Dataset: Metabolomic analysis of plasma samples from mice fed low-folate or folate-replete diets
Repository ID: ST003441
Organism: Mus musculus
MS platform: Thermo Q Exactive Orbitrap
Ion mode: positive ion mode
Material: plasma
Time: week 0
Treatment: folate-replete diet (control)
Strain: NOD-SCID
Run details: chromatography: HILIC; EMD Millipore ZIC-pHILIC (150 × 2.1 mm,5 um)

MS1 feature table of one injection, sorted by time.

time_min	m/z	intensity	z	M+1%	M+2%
4.16	156.102	1.8e5	-	-	-
4.16	262.201	1.5e5	-	-	-
4.16	318.938	1.2e5	-	-	-
4.16	218.082	1.2e5	-	-	-
4.16	401.247	1.1e5	-	-	-
4.16	153.058	1.1e5	-	-	-
4.16	420.332	8.7e4	-	-	-
4.16	128.107	8.6e4	-	-	-
4.18	158.081	2.8e5	-	-	-
4.18	261.144	2.5e5	-	-	-
4.18	190.107	2.4e5	-	-	-
4.18	74.060	2.0e5	-	-	-
4.18	164.038	1.2e5	-	-	-
4.20	136.087	1.3e5	-	-	-
4.20	137.082	1.0e5	-	-	-
4.20	877.802	1.0e5	-	-	-
4.20	619.163	8.7e4	-	-	-
4.22	85.076	6.7e5	-	-	-
4.22	137.079	8.8e4	-	-	-
4.24	172.097	6.8e5	-	-	-
4.24	246.074	1.4e5	-	-	-
4.24	154.050	1.1e5	-	-	-
4.24	84.508	9.0e4	-	-	-
4.26	112.051	7.5e5	-	-	-
4.26	219.113	5.3e5	-	-	-
4.26	258.108	3.0e5	-	-	-
4.26	225.123	2.5e5	-	-	-
4.26	212.106	2.3e5	-	-	-
4.26	231.084	1.0e5	-	-	-
4.26	250.074	8.2e4	-	-	-
4.26	234.185	8.1e4	-	-	-
4.28	467.163	9.7e4	-	-	-
4.30	335.022	1.9e5	-	-	-
4.30	81.045	1.1e5	-	-	-
4.30	172.072	1.1e5	-	-	-
4.32	213.107	1.1e5	-	-	-
4.34	100.076	4.6e5	-	-	-
4.34	245.113	1.6e5	-	-	-
4.34	272.056	1.5e5	-	-	-
4.34	180.077	1.1e5	-	-	-
4.34	87.510	1.0e5	-	-	-
4.34	173.100	8.2e4	-	-	-
4.36	112.076	2.1e5	-	-	-
4.36	242.113	1.8e5	-	-	-
4.36	212.128	9.0e4	-	-	-
4.38	405.199	1.9e5	1	33	-
4.38	189.123	1.5e5	-	-	-
4.38	96.044	9.1e4	-	-	-
4.40	190.050	4.5e5	-	-	-
4.40	327.068	3.0e5	-	-	-
4.40	255.065	2.0e5	-	-	-
4.40	396.916	1.2e5	-	-	-
4.40	154.098	9.6e4	-	-	-
4.42	160.097	3.3e5	-	-	-
4.42	205.086	2.1e5	-	-	-
4.42	239.100	1.7e5	-	-	-
4.42	250.988	1.3e5	-	-	-
4.42	256.129	1.1e5	-	-	-
4.44	136.062	4.2e5	-	-	-
4.44	176.038	2.5e5	-	-	-
4.44	76.039	9.8e4	-	-	-
4.46	212.091	7.3e5	-	-	-
4.46	271.092	3.6e5	-	-	-
4.46	175.108	1.6e5	-	-	-
4.46	336.155	1.5e5	-	-	-
4.46	142.061	1.1e5	-	-	-
4.46	87.510	1.0e5	-	-	-
4.48	129.055	1.5e5	-	-	-
4.48	281.074	1.3e5	-	-	-
4.48	164.092	1.2e5	-	-	-
4.50	207.124	3.0e5	-	-	-
4.50	305.086	2.6e5	-	-	-
4.50	218.122	1.7e5	-	-	-
4.50	137.082	8.5e4	-	-	-
4.52	115.087	1.0e6	-	-	-
4.52	115.070	7.4e5	-	-	-
4.52	184.097	4.1e5	-	-	-
4.52	152.057	1.7e5	-	-	-
4.52	259.092	9.9e4	-	-	-
4.54	199.108	3.2e5	-	-	-
4.54	85.028	2.1e5	-	-	-
4.54	246.114	2.1e5	-	-	-
4.54	226.069	1.1e5	-	-	-
4.54	297.159	1.0e5	-	-	-
4.54	304.899	8.6e4	-	-	-
4.54	323.095	8.2e4	-	-	-
4.56	139.042	4.1e5	-	-	-
4.56	324.091	2.7e5	-	-	-
4.56	305.124	1.5e5	-	-	-
4.56	259.079	1.2e5	-	-	-
4.56	296.149	1.2e5	-	-	-
4.56	228.098	1.1e5	-	-	-
4.56	411.162	9.1e4	-	-	-
4.58	202.107	9.8e5	-	-	-
4.58	85.076	5.6e5	-	-	-
4.58	103.087	2.6e5	-	-	-
4.58	391.960	1.5e5	-	-	-
4.58	128.954	1.3e5	-	-	-
4.58	100.112	1.1e5	-	-	-
4.58	221.116	9.3e4	-	-	-
